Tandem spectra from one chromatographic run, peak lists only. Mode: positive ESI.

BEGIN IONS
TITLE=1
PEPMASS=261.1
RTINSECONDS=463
69.9 22
73.1 24
78.2 18
79.1 18
80.9 19
84.4 24
110.7 18
116.8 20
130.6 18
134.0 26
147.1 18
148.1 21
155.2 20
155.9 26
175.1 100
176.0 20
188.1 18
189.1 20
194.9 20
196.9 18
200.9 33
201.9 22
203.2 20
208.1 23
212.9 23
213.8 20
218.9 23
223.9 23
224.3 21
230.1 24
230.9 24
234.1 18
234.9 20
236.9 24
237.1 18
261.2 47
END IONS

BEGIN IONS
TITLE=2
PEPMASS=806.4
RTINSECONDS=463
231.2 11
306.2 12
413.2 10
429.3 9
480.3 9
495.8 14
509.3 12
553.5 11
558.7 19
572.9 12
580.5 9
580.9 12
590.8 14
592.8 17
597.3 9
598.8 19
637.7 11
654.7 14
657.1 9
676.7 9
686.2 19
690.7 10
696.2 16
697.3 12
703.2 14
721.7 11
724.7 11
749.7 10
753.8 21
769.7 15
770.6 13
783.0 11
788.7 9
803.3 10
804.3 14
806.4 100
END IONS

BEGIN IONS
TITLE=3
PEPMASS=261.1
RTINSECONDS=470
60.3 10
67.3 10
70.5 10
72.6 9
86.6 11
119.1 12
121.2 14
124.1 13
147.1 11
154.5 11
162.9 10
172.9 10
174.1 11
175.1 100
176.1 31
178.9 12
182.9 20
187.1 14
188.1 24
189.1 11
193.9 12
194.9 9
195.9 11
200.9 21
201.9 15
202.1 13
214.9 10
216.2 11
218.9 19
227.1 10
236.9 10
237.9 18
241.1 10
254.3 12
255.0 12
261.2 17
END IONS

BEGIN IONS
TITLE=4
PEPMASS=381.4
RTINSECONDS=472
134.9 7
146.4 8
153.0 9
173.1 9
174.6 8
175.0 9
186.1 8
186.2 10
193.0 9
213.2 8
214.2 9
244.1 8
250.1 8
252.4 12
261.9 11
262.2 9
267.1 9
271.8 10
273.8 9
277.4 12
284.9 11
287.9 11
292.9 8
296.9 9
299.9 9
303.0 7
309.6 10
322.2 7
325.9 11
327.0 11
331.2 8
346.9 10
360.2 9
360.5 10
381.4 100
381.5 9
END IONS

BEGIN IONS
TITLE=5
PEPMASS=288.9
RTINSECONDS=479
109.3 24
119.6 27
121.1 25
137.1 27
150.3 25
152.9 58
164.1 31
176.9 24
178.2 30
194.1 28
200.5 30
201.1 31
201.9 26
206.4 34
214.4 31
217.8 30
219.1 27
219.1 31
222.9 26
224.4 42
228.1 30
241.0 32
242.5 27
248.1 25
250.7 33
251.9 24
261.9 32
263.9 29
271.1 24
272.9 28
277.0 29
286.2 28
287.2 31
287.2 57
289.1 31
289.2 100
END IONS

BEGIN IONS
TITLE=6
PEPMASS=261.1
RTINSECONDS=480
86.9 34
90.9 19
97.1 22
98.3 19
107.2 19
112.0 18
112.7 23
123.1 20
124.8 18
131.0 22
143.5 25
146.1 18
162.0 34
163.1 19
163.7 19
165.0 24
173.1 22
173.4 22
175.1 100
176.1 22
176.9 26
182.8 22
188.1 25
189.1 18
189.6 22
190.1 18
200.9 25
212.9 30
216.9 37
217.9 25
218.8 26
231.6 19
235.9 19
246.1 22
257.0 19
261.2 34
END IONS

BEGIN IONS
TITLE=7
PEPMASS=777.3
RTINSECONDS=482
146.6 12
168.9 11
251.6 17
263.5 13
313.3 11
345.0 11
355.5 12
359.2 13
371.1 11
400.2 16
405.0 18
412.1 12
421.0 100
422.0 14
423.0 13
439.1 11
440.0 22
441.0 15
463.1 25
464.1 12
465.1 14
466.1 16
489.6 11
503.8 15
507.1 13
515.1 15
533.1 11
599.8 13
626.7 11
638.7 13
647.1 15
656.2 11
666.8 12
668.8 11
693.7 11
736.0 11
END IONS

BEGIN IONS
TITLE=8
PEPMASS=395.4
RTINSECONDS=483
60.3 9
89.4 9
136.9 8
163.0 8
185.6 6
186.2 7
190.9 9
220.9 8
224.4 8
224.9 8
227.2 7
236.0 7
236.6 10
245.1 8
274.1 7
276.9 9
285.0 8
290.9 13
292.9 8
305.1 7
306.2 8
327.2 7
327.9 10
335.7 7
337.3 9
348.8 10
351.8 7
356.8 7
357.1 9
358.4 8
359.9 7
363.4 9
386.2 8
390.8 8
393.2 7
395.4 100
END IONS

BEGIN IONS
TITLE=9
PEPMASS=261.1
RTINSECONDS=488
63.4 15
68.0 14
71.8 13
76.6 17
77.0 14
94.8 13
110.0 13
136.9 17
143.1 11
146.1 21
147.1 29
148.1 12
148.8 12
149.2 11
175.1 100
176.1 45
177.1 12
188.1 18
189.1 12
197.9 13
199.0 13
199.0 12
199.9 11
200.9 22
202.1 12
220.9 12
223.1 15
225.1 15
232.9 13
233.1 11
236.6 14
237.1 12
243.1 14
247.0 12
248.1 12
261.2 20
END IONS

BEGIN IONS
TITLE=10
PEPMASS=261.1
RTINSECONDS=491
54.2 11
87.3 10
95.9 10
100.2 9
105.1 13
116.0 10
127.0 9
129.2 9
147.1 15
151.7 9
154.8 8
154.9 8
158.1 9
162.1 11
168.1 11
169.4 11
171.2 8
175.1 100
176.1 26
178.7 11
185.8 8
188.1 29
189.1 10
195.9 9
200.9 8
205.2 8
213.8 8
214.9 11
218.9 8
219.9 8
223.1 8
236.9 9
238.9 8
246.1 8
261.1 8
261.2 14
END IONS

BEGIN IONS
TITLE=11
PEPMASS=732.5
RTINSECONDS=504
125.7 11
129.5 9
272.5 9
279.3 15
282.3 9
332.9 9
335.1 9
353.3 12
354.3 9
379.0 9
460.9 10
502.8 9
527.2 13
556.8 10
571.0 10
591.5 100
592.5 49
593.4 9
593.5 19
594.8 10
595.6 13
609.7 12
610.8 10
611.7 11
618.7 13
620.8 11
621.2 10
623.7 10
636.7 12
644.7 9
647.4 11
661.2 10
683.0 11
726.8 9
729.5 13
729.9 12
END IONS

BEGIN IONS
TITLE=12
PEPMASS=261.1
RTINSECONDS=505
45.9 12
46.0 11
50.6 10
88.0 10
93.5 10
105.0 11
116.9 13
129.1 13
133.5 14
143.1 11
146.1 22
147.1 15
150.2 13
152.1 12
173.1 11
174.1 17
175.1 100
176.1 21
177.1 12
179.4 11
185.7 11
188.1 23
189.1 11
190.1 13
192.0 11
198.9 11
199.4 17
199.9 13
242.0 13
245.1 11
252.9 11
255.0 10
257.3 13
259.1 13
261.1 10
261.2 30
END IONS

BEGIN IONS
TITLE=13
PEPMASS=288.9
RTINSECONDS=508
76.5 26
97.7 26
104.1 25
106.8 26
112.4 22
121.9 26
131.2 21
142.0 29
144.2 26
149.0 30
153.5 24
163.5 26
174.9 23
175.1 25
176.1 26
178.6 21
180.0 30
183.1 22
184.1 25
200.1 22
200.9 21
230.9 22
237.1 19
240.9 29
241.7 27
248.6 23
258.7 24
260.1 21
270.4 23
270.9 24
272.2 24
273.4 26
286.2 29
286.3 22
287.2 45
289.2 100
END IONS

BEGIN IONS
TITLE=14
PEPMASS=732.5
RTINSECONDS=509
93.1 15
108.0 11
184.1 11
190.9 11
239.2 21
261.2 11
280.3 10
283.3 10
288.9 12
308.3 11
320.9 13
322.3 12
354.8 11
368.9 14
388.9 13
389.8 16
469.3 11
492.8 14
512.8 15
564.5 14
565.3 17
574.8 10
580.2 13
589.5 12
590.7 10
591.5 100
592.5 46
593.5 33
597.4 11
614.2 13
634.7 13
634.9 12
639.7 15
644.7 11
670.1 13
732.6 10
END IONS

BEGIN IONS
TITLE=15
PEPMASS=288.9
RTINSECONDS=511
49.3 45
74.4 36
91.9 58
92.5 32
101.0 38
113.1 36
133.0 34
146.4 40
147.0 36
166.9 35
183.1 32
186.1 43
186.9 34
190.1 34
200.9 44
201.1 35
207.9 34
222.9 38
223.9 31
226.2 39
226.9 32
227.0 49
237.1 49
237.1 50
249.2 36
250.9 34
267.1 48
280.0 30
285.0 38
286.2 42
286.2 35
286.7 45
287.1 35
287.2 33
287.2 51
289.2 100
END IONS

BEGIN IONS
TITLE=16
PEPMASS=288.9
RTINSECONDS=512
68.4 38
69.2 30
74.7 29
95.1 26
98.5 42
117.1 25
134.9 18
151.8 37
175.1 33
178.0 13
181.1 31
182.8 31
199.1 21
209.1 26
219.1 33
220.9 28
236.9 38
237.8 24
242.3 44
242.6 26
242.9 34
254.6 26
261.1 24
265.1 40
269.3 35
272.2 27
272.4 28
278.3 17
283.1 33
284.2 26
284.3 43
286.2 65
287.2 100
288.6 29
288.8 14
289.2 66
END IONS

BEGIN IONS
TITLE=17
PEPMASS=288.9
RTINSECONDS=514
63.8 18
95.1 29
121.1 30
124.8 29
125.3 31
126.0 23
127.4 43
137.1 36
149.0 29
149.6 29
153.8 38
154.4 22
175.1 23
176.1 19
196.8 31
201.1 22
207.5 32
208.0 33
211.5 25
219.9 32
220.9 21
222.9 23
224.9 36
227.1 22
230.9 26
244.1 25
245.1 25
253.1 33
260.1 21
263.8 18
274.1 23
283.9 23
286.2 78
287.2 49
289.0 31
289.2 100
END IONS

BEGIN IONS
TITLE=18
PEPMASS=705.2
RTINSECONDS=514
123.1 14
159.0 17
181.0 13
182.1 10
199.8 18
226.9 24
300.9 16
327.2 16
339.2 11
362.9 14
390.9 18
411.8 15
420.8 17
422.3 12
447.3 10
451.8 17
492.8 12
499.2 15
555.8 13
563.5 11
565.5 21
566.5 12
587.7 14
592.7 13
598.8 18
606.7 21
616.8 12
621.7 15
626.8 13
630.6 17
652.2 16
652.9 12
685.5 16
696.0 18
701.4 12
705.2 100
END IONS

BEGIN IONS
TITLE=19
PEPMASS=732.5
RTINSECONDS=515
91.0 5
105.2 7
184.1 9
185.1 5
193.2 8
197.1 6
207.8 6
239.2 5
240.2 5
244.1 5
313.3 10
314.3 6
332.9 6
335.3 5
385.2 8
395.2 6
401.6 4
488.0 5
498.8 5
511.9 6
528.8 5
559.7 5
566.9 7
578.5 6
581.7 8
583.2 6
587.1 5
589.5 6
591.5 100
592.5 43
592.7 9
593.5 10
612.9 5
648.7 9
654.7 5
708.5 5
END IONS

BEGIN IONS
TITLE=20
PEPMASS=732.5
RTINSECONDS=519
111.1 6
136.7 7
149.1 7
149.1 7
154.9 6
163.6 5
165.2 7
184.1 11
191.2 6
195.1 5
226.9 6
279.3 6
280.3 8
282.2 7
283.3 6
313.2 5
314.3 5
354.3 6
367.0 6
503.5 6
541.3 7
554.7 6
580.1 7
582.7 6
591.4 6
591.5 100
592.5 51
592.7 7
593.5 12
594.3 7
594.3 7
605.7 7
621.8 6
630.7 7
658.2 6
672.7 6
END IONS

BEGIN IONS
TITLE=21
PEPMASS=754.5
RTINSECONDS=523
57.8 15
91.5 18
116.8 15
121.0 17
124.7 15
146.0 15
164.0 81
179.0 15
184.1 17
195.0 15
279.3 17
322.3 17
339.2 14
371.1 15
402.1 15
413.0 15
433.2 15
458.3 15
540.3 18
564.5 17
591.5 23
614.5 31
617.7 19
618.8 15
631.5 18
640.7 23
641.9 17
648.8 21
664.7 18
698.5 15
711.5 35
712.5 27
738.7 17
751.7 16
752.5 15
754.5 100
END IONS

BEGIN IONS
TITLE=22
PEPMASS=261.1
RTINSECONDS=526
46.6 12
48.3 11
49.1 10
58.2 14
73.3 12
77.6 14
77.6 13
128.0 11
137.6 10
146.1 17
147.1 15
151.4 11
159.1 9
164.0 11
171.0 10
174.0 11
175.1 100
176.1 22
180.9 10
186.0 10
188.1 28
190.1 14
193.5 13
197.9 11
200.1 10
200.5 13
220.1 10
222.1 10
233.0 12
237.8 13
245.1 17
248.1 10
255.0 11
256.0 11
261.1 30
261.2 19
END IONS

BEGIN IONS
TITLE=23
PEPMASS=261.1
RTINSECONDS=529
47.9 18
51.9 13
57.5 10
74.1 8
74.4 11
80.4 11
85.3 10
87.3 12
95.3 11
99.5 10
103.1 11
126.2 8
144.0 8
146.1 7
147.1 12
148.1 11
157.0 9
159.1 11
160.3 11
163.4 14
174.9 12
175.1 100
175.1 9
176.1 9
182.0 13
188.1 18
202.1 11
219.1 9
230.1 8
230.9 11
247.1 12
248.1 9
254.9 11
256.9 11
261.1 19
261.2 23
END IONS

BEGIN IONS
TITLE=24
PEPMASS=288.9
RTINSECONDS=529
74.0 30
122.2 26
124.1 26
147.1 28
155.7 31
174.0 27
175.1 21
180.9 18
186.0 23
199.0 15
201.1 25
202.8 25
203.0 29
210.8 17
213.3 23
219.9 15
220.9 25
222.9 26
226.1 24
229.2 34
229.8 34
242.2 29
242.8 32
243.2 25
254.4 36
276.1 28
279.0 29
286.2 69
286.2 31
286.2 27
287.2 100
288.6 10
288.6 19
289.2 28
289.2 50
END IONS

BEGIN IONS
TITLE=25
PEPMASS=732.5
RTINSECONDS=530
184.1 4
239.2 6
313.3 5
353.3 5
529.8 5
589.2 4
591.5 100
592.5 24
593.5 12
END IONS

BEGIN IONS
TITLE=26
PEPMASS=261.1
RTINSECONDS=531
46.8 10
48.5 12
67.3 12
70.3 12
71.9 10
73.8 10
75.2 11
98.4 12
99.5 9
103.9 9
118.0 9
121.0 12
122.9 13
126.1 8
134.2 12
134.9 9
146.1 8
146.1 9
148.1 11
151.6 11
153.4 11
161.1 9
175.1 100
175.2 8
176.1 45
188.1 12
189.1 10
190.1 8
194.9 12
198.9 9
222.1 13
233.1 9
238.4 8
241.6 13
259.4 10
261.1 9
END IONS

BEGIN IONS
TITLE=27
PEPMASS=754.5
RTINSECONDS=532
121.0 52
133.1 15
140.9 13
146.0 18
164.0 100
165.2 15
353.3 14
368.9 16
415.2 13
415.2 15
452.9 13
455.2 23
508.8 13
528.5 15
547.8 14
557.2 14
576.8 18
584.9 13
591.5 40
591.8 14
595.3 13
607.9 18
612.2 13
613.5 53
614.5 24
617.5 18
620.9 19
630.8 24
633.2 13
658.7 18
686.7 15
711.5 28
712.5 21
713.5 14
754.4 15
754.5 73
END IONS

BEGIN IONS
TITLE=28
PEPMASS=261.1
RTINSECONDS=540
52.3 10
52.8 19
62.2 14
63.9 15
94.5 14
113.1 14
120.0 10
123.4 11
136.1 14
137.1 12
142.0 17
142.2 9
145.5 9
146.1 13
147.1 17
148.1 15
154.1 17
156.9 11
162.1 11
166.7 15
173.1 11
173.6 11
174.0 10
175.1 100
176.1 27
188.1 16
205.0 15
220.9 11
234.1 9
234.9 12
237.1 11
248.1 10
255.9 10
259.2 10
261.1 25
261.2 32
END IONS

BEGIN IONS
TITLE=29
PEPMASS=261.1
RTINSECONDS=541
50.5 20
54.3 17
55.5 18
58.5 18
77.0 17
89.3 18
106.1 14
119.1 20
131.1 20
134.9 22
138.8 17
144.0 18
147.1 21
164.3 20
167.5 18
168.4 22
174.8 15
175.1 100
176.1 27
188.1 22
189.1 15
191.1 14
202.8 23
221.1 17
232.9 16
233.0 18
234.1 22
241.1 23
244.1 20
245.1 23
247.1 14
248.1 18
259.1 18
260.8 15
261.1 18
261.2 45
END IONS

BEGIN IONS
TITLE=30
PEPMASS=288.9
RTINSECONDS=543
47.4 17
53.6 35
63.2 41
121.2 40
154.6 13
175.1 25
180.3 46
185.0 29
186.0 24
187.8 24
188.1 36
188.1 21
195.9 27
201.1 23
210.9 27
220.9 32
222.9 26
223.9 31
224.9 28
237.9 36
240.9 37
256.2 20
256.5 22
266.0 38
269.2 26
286.2 35
287.1 28
287.2 75
289.2 100
END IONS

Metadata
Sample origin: Pseudomonas aeruginosa
Mass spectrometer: maXis
Extract: crude extract
Strain: clinical isolate
Method: maXis
Project: Pseudomonas aeruginosa clinic isolates crude extraction Dataset
MassIVE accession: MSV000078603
